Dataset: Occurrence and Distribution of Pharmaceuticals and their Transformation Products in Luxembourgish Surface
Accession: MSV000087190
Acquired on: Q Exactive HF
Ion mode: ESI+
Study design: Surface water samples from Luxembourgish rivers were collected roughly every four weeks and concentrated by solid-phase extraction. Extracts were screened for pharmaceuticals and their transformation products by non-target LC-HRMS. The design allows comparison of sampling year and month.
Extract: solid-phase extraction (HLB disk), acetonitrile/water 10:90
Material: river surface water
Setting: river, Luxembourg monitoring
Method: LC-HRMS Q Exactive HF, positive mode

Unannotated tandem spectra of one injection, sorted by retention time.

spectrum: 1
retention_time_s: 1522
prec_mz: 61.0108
mzs: [61.0109, 61.0399, 61.0650, 61.0843]
intensities: [905, 153, 999, 151]

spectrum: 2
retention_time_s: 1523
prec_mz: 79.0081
mzs: [61.0108, 62.0187, 62.9901, 63.9979]
intensities: [340, 83, 36, 999]

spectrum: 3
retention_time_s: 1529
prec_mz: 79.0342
mzs: [61.0108, 62.0187, 62.9901, 63.9979]
intensities: [343, 89, 37, 999]

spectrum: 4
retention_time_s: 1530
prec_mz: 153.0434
mzs: [56.9651, 70.9806, 72.9372, 75.9454, 84.9599, 88.9528, 88.9686, 88.9911, 90.9479, 91.9405, 92.9463, 102.9705, 104.9483, 104.9635, 105.9637, 106.9640, 107.0018, 108.9591, 111.0234, 116.9483, 118.9640, 118.9792, 120.9795, 121.0171, 122.9589, 122.9741, 124.9735, 124.9786, 125.0391, 134.9590, 136.9746, 136.9898, 138.9886, 138.9941, 139.0425, 148.9747]
intensities: [218, 144, 32, 24, 299, 265, 36, 85, 72, 36, 22, 40, 659, 269, 29, 999, 32, 55, 85, 62, 162, 81, 398, 25, 158, 126, 78, 35, 277, 96, 61, 73, 48, 45, 26, 22]

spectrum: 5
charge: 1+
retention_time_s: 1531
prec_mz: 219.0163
mzs: [61.0109, 116.9663, 126.9868, 130.9820, 141.0024, 144.9976, 156.9978, 159.0133, 173.0290, 174.9905, 176.9697, 203.9933, 205.0010, 219.0166]
intensities: [23, 28, 10, 74, 15, 277, 14, 999, 190, 12, 21, 13, 27, 123]

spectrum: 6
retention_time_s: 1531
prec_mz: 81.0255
mzs: [61.0108, 63.0066, 64.0145, 64.9859, 65.9937]
intensities: [17, 360, 85, 35, 999]

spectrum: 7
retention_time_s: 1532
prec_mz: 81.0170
mzs: [61.0109, 63.0066, 64.0145, 64.9859, 65.9937, 81.0172]
intensities: [8, 217, 53, 20, 604, 999]

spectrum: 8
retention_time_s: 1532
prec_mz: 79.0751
mzs: [61.0108, 62.0187, 62.9901, 63.9979]
intensities: [343, 83, 35, 999]

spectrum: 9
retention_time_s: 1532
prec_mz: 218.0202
mzs: [61.0109, 115.9702, 129.9859, 143.0025, 144.0015, 156.0016, 156.0107, 156.0738, 157.0180, 158.0172, 172.0056, 172.0328, 174.0211, 175.9733, 186.0212, 188.0372, 189.9892, 202.9971, 203.9949, 204.0051, 204.0318, 218.0205]
intensities: [24, 27, 76, 12, 273, 15, 14, 33, 36, 999, 16, 183, 19, 20, 24, 16, 11, 16, 11, 30, 30, 135]

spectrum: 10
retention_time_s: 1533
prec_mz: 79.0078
mzs: [61.0108, 62.0187, 62.9901, 63.9979]
intensities: [346, 84, 37, 999]

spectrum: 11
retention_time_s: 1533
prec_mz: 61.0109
mzs: [61.0109, 61.0399, 61.0650, 61.0843]
intensities: [999, 157, 524, 88]

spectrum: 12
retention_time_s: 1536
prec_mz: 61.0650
mzs: [61.0109, 61.0399, 61.0650, 61.0843]
intensities: [999, 141, 364, 64]
